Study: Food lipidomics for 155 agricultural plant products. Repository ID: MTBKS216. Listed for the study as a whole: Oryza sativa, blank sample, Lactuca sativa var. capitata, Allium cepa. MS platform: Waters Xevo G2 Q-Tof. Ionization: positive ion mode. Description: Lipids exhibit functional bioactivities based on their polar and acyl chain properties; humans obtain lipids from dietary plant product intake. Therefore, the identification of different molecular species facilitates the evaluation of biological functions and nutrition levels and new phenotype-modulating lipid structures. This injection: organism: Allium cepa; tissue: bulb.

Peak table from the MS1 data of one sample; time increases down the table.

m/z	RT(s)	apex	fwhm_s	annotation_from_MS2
872.693	379	1.2e3	3
391.282	379	1.8e3	10
682.667	380	2.7e3	4
1031.798	380	1.3e3	4
149.024	380	1.1e3	15
870.695	384	3.4e3	4
782.570	384	1.5e3	12
694.666	384	4.0e3	4
695.679	385	1.8e3	3
871.692	385	1.7e3	1
391.285	386	1.7e3	8
1034.793	386	1.2e3	1
147.933	386	1.2e3	7
632.559	386	3.8e3	5
856.676	391	2.2e3	6
695.636	391	2.1e3	5
758.563	391	1.1e3	2
651.318	392	1.3e3	2
694.636	392	3.3e3	5
589.517	393	1.2e4	5
758.570	393	1.1e3	12
391.282	394	1.7e3	6
696.684	395	3.8e3	4
170.129	396	1.2e3	11
391.288	397	1.5e3	2
688.484	399	1.1e3	2
910.749	399	1.7e3	3
190.958	401	1.1e3	13
391.287	401	1.2e3	3
782.567	403	1.2e3	24
391.285	404	1.9e3	3
149.933	405	1.1e3	6
708.649	407	2.5e3	5
603.533	408	2.0e3	3
188.960	413	1.1e3	5
912.763	416	1.9e3	6
688.489	417	1.1e3	9
147.932	418	1.2e3	8
170.130	418	1.1e3	6
722.664	420	5.0e3	5
723.669	421	2.2e3	5
391.284	422	1.8e3	21
617.548	423	2.9e3	4
1466.997	426	1.2e3	3
1468.004	428	1.4e3	5
1065.868	429	1.7e3	4
149.024	429	1.4e3	11
1467.001	429	1.1e3	4
391.285	429	1.7e3	3
1064.856	430	2.3e3	2
1467.017	431	1.2e3	3
149.932	431	1.1e3	15
391.281	431	1.6e3	2
883.733	433	3.8e3	3
882.732	434	5.1e3	4
973.606	434	1.6e3	4
971.612	434	1.2e3	3
971.601	435	1.3e3	4
688.486	436	1.1e3	2
1107.901	438	1.3e3	2
1090.877	439	3.2e3	5
724.680	439	1.4e3	5
170.130	443	1.2e3	20
892.738	445	3.5e4	5	TG 54:8, C57H94O6 [M+NH4]+
933.761	445	4.6e3	4
897.694	446	1.9e3	4
854.725	448	1.4e3	6
880.736	450	4.7e3	3
881.737	451	2.4e3	5
1110.932	451	2.4e3	1
842.722	451	1.5e3	5
1092.893	451	7.3e3	5
843.722	452	1.7e3	2
1114.878	452	1.5e3	5
916.795	452	1.2e3	4
1093.895	452	5.6e3	5
1109.919	452	3.7e3	5
630.580	454	4.8e3	4
613.560	454	1.4e3	3
613.550	455	1.1e3	5
868.737	456	7.0e3	6
870.745	456	1.7e3	5
982.802	460	1.8e3	5
916.675	460	1.2e3	6
894.752	460	2.1e5	5
899.709	460	5.9e3	5
915.684	460	2.8e3	6
1010.827	460	2.1e3	7
965.806	460	1.7e3	5
908.767	460	1.7e3	6
964.797	460	1.4e3	6
1025.864	460	1.3e3	5
935.780	462	1.6e4	6
1024.841	462	1.7e3	6
188.958	462	1.1e3	9
856.733	464	9.7e3	6
856.738	464	9.2e3	8
921.739	466	4.1e3	5
923.770	466	3.9e3	5
1094.910	466	3.5e3	6
1111.942	466	1.6e3	5
882.747	467	2.2e4	5	C56H100NO6+
880.715	467	2.0e4	5
863.683	467	2.4e3	6
971.590	467	2.3e3	5
197.083	467	1.6e3	5
970.595	467	1.4e3	4
969.588	467	1.3e3	6
924.797	467	1.1e3	8
844.736	468	5.0e3	5
885.756	468	1.7e3	5
706.649	469	1.1e3	7
766.649	470	7.6e3	5
857.512	470	2.3e3	5
855.519	470	2.0e3	5
912.774	471	2.6e3	4
391.289	471	1.2e3	3
875.709	472	1.6e3	8
1120.925	474	2.1e3	7
940.818	474	1.2e3	2
391.279	474	1.1e3	3
870.752	475	6.1e4	7	TG 52:5, C55H96O6 [M+NH4]+
911.781	475	5.9e3	7
966.818	475	1.6e3	8
901.729	476	5.2e3	9
1012.850	476	2.9e3	8
910.784	476	2.2e3	7
1026.868	476	1.7e3	7
896.767	477	4.3e5	7	TG 54:6, C57H98O6 [M+NH4]+
937.794	477	2.7e4	7	C59H105N2O6+
917.696	477	2.8e3	9
902.712	477	2.4e3	10
901.699	477	1.8e3	10
924.814	477	1.8e3	6
902.746	477	1.7e3	10
897.606	477	1.2e3	7
832.738	479	1.6e3	9
688.488	479	1.2e3	12
858.752	481	1.3e4	6	TG 51:4, C54H96O6 [M+NH4]+
820.729	483	1.8e3	6
884.769	483	4.1e4	6	C56H102NO6+
925.798	484	5.5e3	5
922.783	484	2.7e3	6
927.822	484	1.1e3	5
889.730	485	2.2e3	5
887.781	485	2.0e3	13
846.753	486	5.3e3	8
808.739	487	1.3e3	7
910.783	488	1.5e3	6
847.758	488	2.8e3	8
1122.946	489	1.2e3	4
942.805	491	1.6e3	6
916.796	491	1.2e3	8
1122.969	491	1.2e3	5
872.767	492	2.0e5	6
913.795	492	1.5e4	7
877.725	492	6.1e3	7
893.696	492	2.4e3	7
988.846	492	2.3e3	6
898.785	495	7.5e4	6	TG 54:5, C57H100O6 [M+NH4]+
834.751	495	3.5e3	7
919.711	495	1.2e3	6
939.809	496	5.5e3	6
903.738	496	3.0e3	6
941.827	496	1.9e3	6
1014.862	497	1.4e3	7
796.742	498	1.7e3	6
862.791	498	1.3e3	6
902.809	499	1.3e3	7
860.771	500	1.0e4	5
925.800	500	5.8e3	5
391.286	500	1.3e3	28
966.844	500	1.3e3	2
822.739	500	1.3e3	3
902.794	500	1.1e3	11
924.800	501	1.0e4	5	C59H106NO6+
965.818	501	1.4e3	3
149.025	501	1.1e3	23
888.799	503	2.1e3	5
822.755	503	2.4e3	5
887.788	503	6.9e3	6
927.813	504	2.0e3	7
823.762	504	1.3e3	6
823.751	504	1.7e3	4
886.784	504	1.3e4	5	C56H104NO6+
853.723	507	1.9e3	7
848.769	508	2.9e4	5	TG 50:2, C53H98O6 [M+NH4]+
912.804	508	1.2e3	6
889.798	508	3.9e3	7
877.783	511	1.7e3	4
879.740	511	1.5e3	5
874.785	512	2.2e4	6	TG 52:3, C55H100O6 [M+NH4]+
916.830	512	2.9e3	5
836.777	515	1.8e3	4
391.285	515	1.7e3	13
836.766	515	1.5e3	7
900.801	517	1.5e4	7
941.828	518	2.2e3	6
942.834	519	2.2e3	6
905.758	519	1.2e3	5
